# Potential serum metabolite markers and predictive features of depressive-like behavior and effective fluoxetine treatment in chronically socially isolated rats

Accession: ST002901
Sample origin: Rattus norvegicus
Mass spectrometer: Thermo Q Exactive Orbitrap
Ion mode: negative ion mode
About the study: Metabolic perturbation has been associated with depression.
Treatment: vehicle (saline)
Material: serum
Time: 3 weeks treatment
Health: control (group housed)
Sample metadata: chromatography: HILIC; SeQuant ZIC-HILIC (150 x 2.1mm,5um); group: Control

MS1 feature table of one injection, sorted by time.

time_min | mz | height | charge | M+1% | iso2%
6.35 | 242.052 | 1.0e5 | - | - | -
6.35 | 278.070 | 9.6e4 | - | - | -
6.35 | 71.014 | 8.9e4 | - | - | -
6.35 | 738.508 | 5.8e4 | 1 | 42 | -
6.35 | 199.806 | 5.4e4 | - | - | -
6.35 | 348.112 | 4.8e4 | - | - | -
6.35 | 218.067 | 4.6e4 | - | - | -
6.35 | 375.050 | 4.5e4 | - | - | -
6.35 | 293.630 | 4.1e4 | - | - | -
6.35 | 586.215 | 3.6e4 | - | - | -
6.35 | 219.032 | 2.8e4 | - | - | -
6.35 | 394.154 | 2.0e4 | - | - | -
6.35 | 110.001 | 1.5e4 | - | - | -
6.35 | 121.006 | 1.4e4 | - | - | -
6.35 | 270.046 | 1.4e4 | - | - | -
6.35 | 767.542 | 1.3e4 | - | - | -
6.35 | 269.947 | 1.3e4 | - | - | -
6.35 | 723.497 | 1.3e4 | - | - | -
6.35 | 367.052 | 1.2e4 | - | - | -
6.41 | 103.041 | 3.1e5 | - | - | -
6.41 | 133.015 | 1.9e5 | - | - | -
6.41 | 203.038 | 1.6e5 | - | - | -
6.41 | 482.134 | 1.6e5 | - | - | -
6.41 | 197.809 | 1.2e5 | - | - | -
6.41 | 195.811 | 8.8e4 | - | - | -
6.41 | 108.023 | 4.3e4 | - | - | -
6.41 | 248.922 | 4.2e4 | - | - | -
6.41 | 286.622 | 3.9e4 | - | - | -
6.41 | 671.466 | 3.9e4 | - | - | -
6.41 | 229.083 | 3.6e4 | - | - | -
6.41 | 138.032 | 3.4e4 | - | - | -
6.41 | 115.022 | 2.5e4 | - | - | -
6.41 | 742.539 | 2.1e4 | - | - | -
6.41 | 257.819 | 1.9e4 | - | - | -
6.41 | 695.466 | 1.2e4 | - | - | -
6.41 | 165.031 | 1.2e4 | - | - | -
6.46 | 313.093 | 4.5e5 | 1 | 15 | -
6.46 | 379.013 | 1.3e5 | - | - | -
6.46 | 363.112 | 9.6e4 | - | - | -
6.46 | 312.058 | 3.8e4 | - | - | -
6.46 | 714.509 | 3.1e4 | - | - | -
6.46 | 442.193 | 2.5e4 | - | - | -
6.46 | 297.055 | 2.0e4 | - | - | -
6.52 | 480.115 | 4.2e5 | 1 | 23 | -
6.52 | 212.042 | 3.2e5 | - | - | -
6.52 | 185.023 | 1.9e5 | - | - | -
6.52 | 247.063 | 8.5e4 | - | - | -
6.52 | 173.058 | 7.3e4 | - | - | -
6.52 | 74.025 | 6.0e4 | - | - | -
6.52 | 131.036 | 5.4e4 | - | - | -
6.52 | 517.283 | 4.8e4 | - | - | -
6.52 | 117.032 | 3.5e4 | - | - | -
6.52 | 502.097 | 2.5e4 | - | - | -
6.52 | 173.046 | 2.3e4 | - | - | -
6.52 | 217.977 | 1.5e4 | - | - | -
6.52 | 109.042 | 1.4e4 | - | - | -
6.52 | 110.026 | 1.2e4 | - | - | -
6.57 | 86.000 | 3.2e5 | - | - | -
6.57 | 453.096 | 2.8e5 | 1 | 29 | 36
6.57 | 116.908 | 2.0e5 | - | - | -
6.57 | 168.982 | 1.2e5 | - | - | -
6.57 | 203.068 | 1.1e5 | - | - | -
6.57 | 113.026 | 1.0e5 | - | - | -
6.57 | 710.267 | 8.9e4 | 1 | 37 | -
6.57 | 306.102 | 7.8e4 | - | - | -
6.57 | 89.002 | 6.6e4 | - | - | -
6.57 | 255.992 | 4.4e4 | - | - | -
6.57 | 277.039 | 3.8e4 | - | - | -
6.57 | 61.989 | 3.1e4 | - | - | -
6.57 | 96.961 | 2.4e4 | - | - | -
6.57 | 133.993 | 1.9e4 | - | - | -
6.57 | 138.972 | 1.7e4 | - | - | -
6.57 | 156.006 | 1.6e4 | - | - | -
6.57 | 128.961 | 1.3e4 | - | - | -
6.57 | 157.052 | 1.2e4 | - | - | -
6.57 | 229.953 | 9.3e3 | - | - | -
6.63 | 119.036 | 5.0e5 | - | - | -
6.63 | 163.062 | 4.9e5 | 1 | 5 | -
6.63 | 512.268 | 4.1e5 | 1 | 27 | -
6.63 | 132.869 | 3.9e5 | - | - | -
6.63 | 213.976 | 3.8e5 | 2 | 20 | -
6.63 | 164.059 | 3.4e5 | - | - | -
6.63 | 126.937 | 2.4e5 | - | - | -
6.63 | 228.010 | 2.4e5 | 2 | 24 | -
6.63 | 279.614 | 2.0e5 | 2 | 21 | -
6.63 | 246.008 | 2.0e5 | - | - | -
6.63 | 75.009 | 1.8e5 | - | - | -
6.63 | 356.099 | 1.6e5 | - | - | -
6.63 | 269.088 | 1.6e5 | - | - | -
6.63 | 334.016 | 1.5e5 | - | - | -
6.63 | 251.077 | 1.4e5 | - | - | -
6.63 | 345.040 | 1.3e5 | - | - | -
6.63 | 280.622 | 9.6e4 | - | - | -
6.63 | 162.895 | 8.5e4 | - | - | -
6.63 | 456.208 | 7.9e4 | - | - | -
6.63 | 157.015 | 6.8e4 | - | - | -
6.63 | 207.995 | 6.7e4 | - | - | -
6.63 | 278.606 | 6.2e4 | 2 | 48 | -
6.63 | 265.148 | 6.2e4 | - | - | -
6.63 | 113.037 | 5.8e4 | - | - | -
6.63 | 157.873 | 5.6e4 | - | - | -
6.63 | 337.039 | 5.0e4 | - | - | -
6.63 | 326.962 | 5.0e4 | - | - | -
6.63 | 163.909 | 4.6e4 | - | - | -
6.63 | 63.993 | 4.6e4 | - | - | -
6.63 | 324.965 | 4.6e4 | - | - | -
6.63 | 311.169 | 4.5e4 | - | - | -
6.63 | 264.055 | 4.4e4 | - | - | -
6.63 | 262.986 | 4.3e4 | - | - | -
6.63 | 325.184 | 4.2e4 | - | - | -
6.63 | 414.032 | 3.7e4 | - | - | -
6.63 | 309.174 | 3.4e4 | - | - | -
6.63 | 79.957 | 3.2e4 | - | - | -
6.63 | 380.175 | 3.1e4 | - | - | -
6.63 | 168.016 | 3.1e4 | - | - | -
6.63 | 292.622 | 3.0e4 | 2 | 61 | -
6.63 | 475.077 | 2.9e4 | - | - | -
6.63 | 201.023 | 2.8e4 | - | - | -
6.63 | 117.930 | 2.6e4 | - | - | -
6.63 | 373.094 | 2.6e4 | - | - | -
6.63 | 164.892 | 2.5e4 | - | - | -
6.63 | 216.052 | 2.4e4 | - | - | -
6.63 | 283.103 | 2.4e4 | - | - | -
6.63 | 191.057 | 2.2e4 | - | - | -
6.63 | 144.960 | 2.2e4 | - | - | -
6.63 | 202.073 | 2.2e4 | - | - | -
6.63 | 192.024 | 2.2e4 | - | - | -
6.63 | 159.870 | 2.1e4 | - | - | -
6.63 | 339.200 | 2.1e4 | - | - | -
6.63 | 260.082 | 2.1e4 | - | - | -
6.63 | 137.988 | 1.7e4 | - | - | -
6.63 | 116.073 | 1.7e4 | - | - | -
6.63 | 170.998 | 1.7e4 | - | - | -
6.63 | 321.119 | 1.7e4 | - | - | -
6.63 | 89.043 | 1.7e4 | - | - | -
6.63 | 353.200 | 1.6e4 | - | - | -
6.63 | 152.987 | 1.3e4 | - | - | -
6.63 | 362.875 | 1.2e4 | - | - | -
6.63 | 186.915 | 1.1e4 | - | - | -
6.68 | 112.987 | 4.6e5 | 1 | 2 | -
6.68 | 215.033 | 2.9e5 | 1 | 7 | 29
6.68 | 222.081 | 2.3e5 | - | - | -
6.68 | 116.930 | 2.2e5 | - | - | -
6.68 | 259.039 | 1.7e5 | - | - | -
6.68 | 376.643 | 1.6e5 | 2 | 53 | -
6.68 | 164.040 | 1.2e5 | - | - | -
6.68 | 261.079 | 9.5e4 | - | - | -
6.68 | 243.018 | 7.9e4 | - | - | -
6.68 | 300.039 | 6.3e4 | - | - | -
6.68 | 310.097 | 5.8e4 | - | - | -
6.68 | 425.147 | 5.7e4 | - | - | -
6.68 | 110.977 | 5.6e4 | - | - | -
6.68 | 277.073 | 4.9e4 | - | - | -
6.68 | 102.958 | 4.3e4 | - | - | -
6.68 | 93.010 | 4.0e4 | - | - | -
6.68 | 373.035 | 3.9e4 | - | - | -
6.68 | 157.012 | 3.8e4 | - | - | -
6.68 | 391.088 | 3.6e4 | - | - | -
6.68 | 136.992 | 3.4e4 | - | - | -
6.68 | 92.929 | 3.4e4 | - | - | -
6.68 | 61.990 | 3.2e4 | - | - | -
6.68 | 62.985 | 3.0e4 | - | - | -
6.68 | 170.834 | 2.8e4 | - | - | -
6.68 | 115.005 | 2.7e4 | - | - | -
6.68 | 280.086 | 2.4e4 | - | - | -
6.68 | 291.109 | 2.3e4 | - | - | -
6.68 | 277.054 | 2.1e4 | - | - | -
6.68 | 154.997 | 1.9e4 | - | - | -
6.68 | 219.052 | 1.9e4 | - | - | -
6.68 | 204.088 | 1.8e4 | - | - | -
6.68 | 276.077 | 1.7e4 | - | - | -
6.73 | 160.843 | 2.3e5 | - | - | -
6.73 | 162.840 | 2.3e5 | - | - | -
6.73 | 173.094 | 1.6e5 | - | - | -
6.73 | 187.862 | 1.4e5 | - | - | -
6.73 | 168.035 | 1.1e5 | - | - | -
6.73 | 160.898 | 7.1e4 | - | - | -
6.73 | 164.837 | 6.5e4 | - | - | -
6.73 | 89.047 | 6.4e4 | - | - | -
6.73 | 247.083 | 6.3e4 | - | - | -
6.73 | 119.948 | 5.9e4 | - | - | -
6.73 | 192.035 | 4.7e4 | - | - | -
6.73 | 197.013 | 4.5e4 | - | - | -
6.73 | 281.085 | 3.4e4 | - | - | -
6.73 | 88.005 | 3.4e4 | - | - | -
6.73 | 361.150 | 3.3e4 | - | - | -
6.73 | 187.943 | 2.9e4 | - | - | -
6.73 | 165.907 | 2.9e4 | - | - | -
6.73 | 143.866 | 2.8e4 | - | - | -
6.73 | 336.112 | 2.7e4 | - | - | -
6.73 | 140.011 | 2.6e4 | - | - | -
6.73 | 327.109 | 2.5e4 | - | - | -
6.73 | 320.081 | 2.4e4 | - | - | -
6.73 | 193.036 | 2.3e4 | - | - | -
6.73 | 129.977 | 2.3e4 | - | - | -
6.73 | 143.036 | 2.0e4 | - | - | -
6.73 | 134.019 | 1.5e4 | - | - | -
6.79 | 197.809 | 1.8e5 | - | - | -
6.79 | 195.812 | 1.5e5 | - | - | -
6.79 | 279.095 | 1.1e5 | - | - | -
6.79 | 189.859 | 1.0e5 | - | - | -
6.79 | 146.967 | 8.6e4 | - | - | -
6.79 | 199.806 | 8.1e4 | - | - | -
6.79 | 141.869 | 5.8e4 | - | - | -
6.79 | 322.094 | 5.8e4 | - | - | -
6.79 | 270.008 | 3.8e4 | - | - | -
6.79 | 138.032 | 3.5e4 | - | - | -
6.79 | 259.963 | 2.2e4 | - | - | -
6.79 | 534.184 | 1.7e4 | - | - | -
6.84 | 774.545 | 2.8e5 | - | - | -
6.84 | 126.937 | 2.5e5 | - | - | -
6.84 | 326.088 | 1.4e5 | - | - | -
6.84 | 187.043 | 1.4e5 | - | - | -
6.84 | 203.038 | 1.0e5 | - | - | -
6.84 | 804.592 | 9.9e4 | - | - | -
6.84 | 162.042 | 9.5e4 | - | - | -
6.84 | 197.067 | 6.9e4 | - | - | -
6.84 | 151.062 | 6.1e4 | - | - | -
6.84 | 182.998 | 5.2e4 | - | - | -
6.84 | 314.101 | 3.3e4 | - | - | -
6.84 | 164.048 | 1.4e4 | - | - | -
6.90 | 748.529 | 4.1e5 | 1 | 51 | -
6.90 | 746.514 | 2.4e5 | - | - | -
6.90 | 722.513 | 2.2e5 | 1 | 48 | 17
6.90 | 778.576 | 2.0e5 | 1 | 53 | -
6.90 | 445.078 | 2.0e5 | - | - | -
6.90 | 266.070 | 1.6e5 | 1 | 12 | -
6.90 | 341.120 | 1.5e5 | - | - | -
6.90 | 776.561 | 1.4e5 | 1 | 49 | -
6.90 | 158.083 | 1.2e5 | - | - | -
6.90 | 806.607 | 5.0e4 | 1 | 55 | -
6.90 | 238.076 | 4.8e4 | - | - | -
6.90 | 142.983 | 4.0e4 | - | - | -
6.90 | 369.083 | 3.7e4 | - | - | -
6.90 | 234.135 | 3.0e4 | - | - | -
6.90 | 401.084 | 3.0e4 | - | - | -
6.90 | 138.094 | 1.7e4 | - | - | -
6.90 | 302.034 | 1.5e4 | - | - | -
6.90 | 94.973 | 1.1e4 | - | - | -
6.90 | 258.036 | 1.1e4 | - | - | -
6.96 | 883.535 | 3.2e5 | 1 | 47 | -
6.96 | 871.535 | 1.3e5 | 1 | 53 | -
6.96 | 98.398 | 8.4e4 | - | - | -
6.96 | 179.003 | 5.1e4 | - | - | -
6.96 | 881.518 | 4.9e4 | - | - | -
6.96 | 295.013 | 4.0e4 | - | - | -
6.96 | 394.154 | 3.2e4 | - | - | -
6.96 | 284.138 | 2.9e4 | - | - | -
6.96 | 162.057 | 2.2e4 | - | - | -
6.96 | 217.977 | 1.4e4 | - | - | -
7.01 | 173.998 | 4.6e5 | 2 | 17 | -
7.01 | 766.540 | 3.2e5 | 1 | 52 | -
7.01 | 214.974 | 2.5e5 | - | - | -
7.01 | 738.508 | 2.4e5 | 1 | 43 | -
7.01 | 428.959 | 2.0e5 | - | - | -
7.01 | 268.038 | 1.5e5 | - | - | -
7.01 | 657.255 | 1.2e5 | 2 | 90 | -
7.01 | 764.524 | 8.7e4 | 1 | 44 | -
7.01 | 349.002 | 5.6e4 | - | - | -
7.01 | 194.998 | 4.6e4 | - | - | -
7.01 | 206.997 | 2.6e4 | - | - | -
7.01 | 254.073 | 2.5e4 | - | - | -
7.01 | 792.555 | 2.0e4 | 1 | 54 | -
7.01 | 145.088 | 9.7e3 | - | - | -
7.07 | 861.550 | 4.6e5 | 1 | 47 | 17
7.07 | 740.523 | 1.3e5 | 1 | 39 | -
7.07 | 752.557 | 9.3e4 | 1 | 45 | -
7.07 | 780.590 | 5.9e4 | - | - | -
7.07 | 509.288 | 4.1e4 | - | - | -
7.07 | 726.545 | 2.5e4 | - | - | -
7.07 | 165.020 | 2.5e4 | - | - | -
7.07 | 808.622 | 1.9e4 | - | - | -
7.07 | 194.083 | 1.6e4 | - | - | -
7.07 | 530.279 | 1.2e4 | - | - | -
7.12 | 714.508 | 3.7e5 | 1 | 47 | 25
7.12 | 742.540 | 3.6e5 | 1 | 51 | 21
7.12 | 246.110 | 9.4e4 | - | - | -
7.12 | 268.997 | 8.0e4 | - | - | -
7.12 | 311.077 | 7.2e4 | - | - | -
7.12 | 507.272 | 7.1e4 | - | - | -
7.12 | 483.273 | 4.4e4 | - | - | -
7.12 | 276.055 | 4.2e4 | - | - | -
7.12 | 847.534 | 4.1e4 | 1 | 42 | -
7.12 | 549.161 | 3.5e4 | - | - | -
7.12 | 124.009 | 3.5e4 | - | - | -
7.12 | 819.503 | 2.3e4 | - | - | -
7.12 | 299.077 | 2.2e4 | - | - | -
7.12 | 269.975 | 1.2e4 | - | - | -
7.18 | 103.041 | 4.0e5 | - | - | -
7.18 | 263.023 | 3.7e5 | - | - | -
7.18 | 129.057 | 3.2e5 | - | - | -
7.18 | 275.023 | 2.8e5 | - | - | -
7.18 | 277.156 | 2.1e5 | - | - | -
7.18 | 187.043 | 1.4e5 | - | - | -
7.18 | 762.509 | 9.3e4 | 1 | 51 | -
7.18 | 203.038 | 8.2e4 | - | - | -
7.18 | 293.176 | 8.1e4 | 1 | 20 | -
7.18 | 178.881 | 8.1e4 | - | - | -
7.18 | 294.065 | 7.5e4 | - | - | -
7.18 | 89.047 | 6.4e4 | - | - | -
7.18 | 807.503 | 6.3e4 | 1 | 59 | -
7.18 | 728.560 | 6.1e4 | - | - | -
7.18 | 702.544 | 5.9e4 | - | - | -
7.18 | 186.046 | 4.6e4 | - | - | -
7.18 | 138.032 | 4.5e4 | - | - | -
7.18 | 809.518 | 4.3e4 | - | - | -
7.18 | 163.909 | 4.1e4 | - | - | -
7.18 | 756.591 | 4.0e4 | - | - | -
7.18 | 700.529 | 3.8e4 | - | - | -
7.18 | 180.880 | 2.7e4 | - | - | -
7.18 | 165.907 | 2.4e4 | - | - | -
7.18 | 115.022 | 2.4e4 | - | - | -
7.18 | 171.948 | 2.3e4 | - | - | -
7.18 | 137.906 | 2.3e4 | - | - | -
7.18 | 175.073 | 2.2e4 | - | - | -
7.18 | 94.005 | 2.2e4 | - | - | -
7.18 | 758.607 | 2.1e4 | - | - | -
7.18 | 118.017 | 1.7e4 | - | - | -
7.18 | 214.984 | 1.7e4 | - | - | -
7.18 | 183.899 | 1.6e4 | - | - | -
7.18 | 240.979 | 1.6e4 | - | - | -
7.18 | 165.057 | 1.4e4 | - | - | -
7.18 | 68.014 | 1.0e4 | - | - | -
7.18 | 77.016 | 7.9e3 | - | - | -
7.24 | 332.044 | 1.0e5 | - | - | -
7.24 | 233.013 | 8.5e4 | - | - | -
7.24 | 195.052 | 6.3e4 | - | - | -
7.24 | 169.019 | 5.8e4 | - | - | -
7.24 | 325.093 | 3.9e4 | - | - | -
7.24 | 185.023 | 3.5e4 | - | - | -
7.24 | 89.036 | 3.4e4 | - | - | -
7.24 | 447.093 | 3.1e4 | - | - | -
7.24 | 283.078 | 2.2e4 | - | - | -
7.24 | 255.088 | 2.1e4 | - | - | -
7.24 | 206.068 | 1.4e4 | - | - | -
7.24 | 212.042 | 1.3e4 | - | - | -
7.24 | 247.063 | 1.2e4 | - | - | -
7.24 | 128.961 | 1.2e4 | - | - | -
7.24 | 362.875 | 1.2e4 | - | - | -
7.24 | 117.930 | 1.0e4 | - | - | -
7.24 | 343.103 | 1.0e4 | - | - | -
7.29 | 310.097 | 4.5e5 | 1 | 12 | 4
7.29 | 258.008 | 4.2e5 | - | - | -
7.29 | 207.051 | 2.5e5 | 1 | 9 | -
7.29 | 94.982 | 2.4e5 | - | - | -
7.29 | 249.008 | 2.2e5 | - | - | -
7.29 | 248.080 | 1.6e5 | 2 | 36 | -
7.29 | 71.014 | 1.0e5 | - | - | -
7.29 | 373.092 | 7.6e4 | - | - | -
7.29 | 316.110 | 6.4e4 | - | - | -
7.29 | 190.055 | 5.3e4 | - | - | -
7.29 | 89.016 | 4.1e4 | - | - | -
7.29 | 243.055 | 2.6e4 | - | - | -
7.29 | 256.060 | 1.7e4 | - | - | -
7.29 | 379.106 | 1.3e4 | - | - | -
7.29 | 115.005 | 1.2e4 | - | - | -
7.29 | 161.027 | 1.1e4 | - | - | -
7.35 | 149.047 | 4.7e5 | - | - | -
7.35 | 220.984 | 4.4e5 | 2 | 19 | -
7.35 | 228.010 | 2.9e5 | - | - | -
7.35 | 264.055 | 2.9e5 | 1 | 11 | -
7.35 | 86.000 | 2.7e5 | - | - | -
7.35 | 119.036 | 2.5e5 | - | - | -
7.35 | 243.171 | 2.5e5 | - | - | -
7.35 | 116.908 | 2.1e5 | - | - | -
7.35 | 768.555 | 1.4e5 | 1 | 41 | -
7.35 | 155.875 | 1.4e5 | - | - | -
7.35 | 497.167 | 1.2e5 | 1 | 29 | -
7.35 | 215.033 | 1.2e5 | - | - | -
7.35 | 242.052 | 8.5e4 | - | - | -
7.35 | 157.873 | 6.7e4 | - | - | -
7.35 | 89.048 | 5.4e4 | - | - | -
7.35 | 160.898 | 4.5e4 | - | - | -
7.35 | 241.073 | 4.4e4 | - | - | -
7.35 | 442.975 | 4.2e4 | - | - | -
7.35 | 138.032 | 4.1e4 | - | - | -
7.35 | 290.034 | 4.1e4 | - | - | -
7.35 | 217.030 | 3.9e4 | - | - | -
7.35 | 201.803 | 3.5e4 | - | - | -
7.35 | 157.013 | 3.1e4 | - | - | -
7.35 | 248.922 | 2.9e4 | - | - | -
7.35 | 259.816 | 2.5e4 | - | - | -
7.35 | 324.112 | 2.5e4 | - | - | -
7.35 | 113.990 | 1.5e4 | - | - | -
7.40 | 132.869 | 4.9e5 | - | - | -
7.40 | 377.070 | 4.4e5 | - | - | -
7.40 | 197.809 | 3.3e5 | - | - | -
7.40 | 134.866 | 3.1e5 | - | - | -
7.40 | 195.812 | 2.8e5 | - | - | -
7.40 | 75.009 | 2.0e5 | - | - | -
7.40 | 230.997 | 1.6e5 | - | - | -
7.40 | 199.806 | 1.5e5 | - | - | -
7.40 | 222.081 | 1.4e5 | - | - | -
7.40 | 136.864 | 1.2e5 | - | - | -
7.40 | 330.029 | 1.2e5 | - | - | -
7.40 | 457.027 | 1.1e5 | - | - | -
7.40 | 477.122 | 1.1e5 | - | - | -
7.40 | 187.862 | 1.0e5 | - | - | -
7.40 | 354.119 | 6.9e4 | - | - | -
7.40 | 189.859 | 6.2e4 | - | - | -
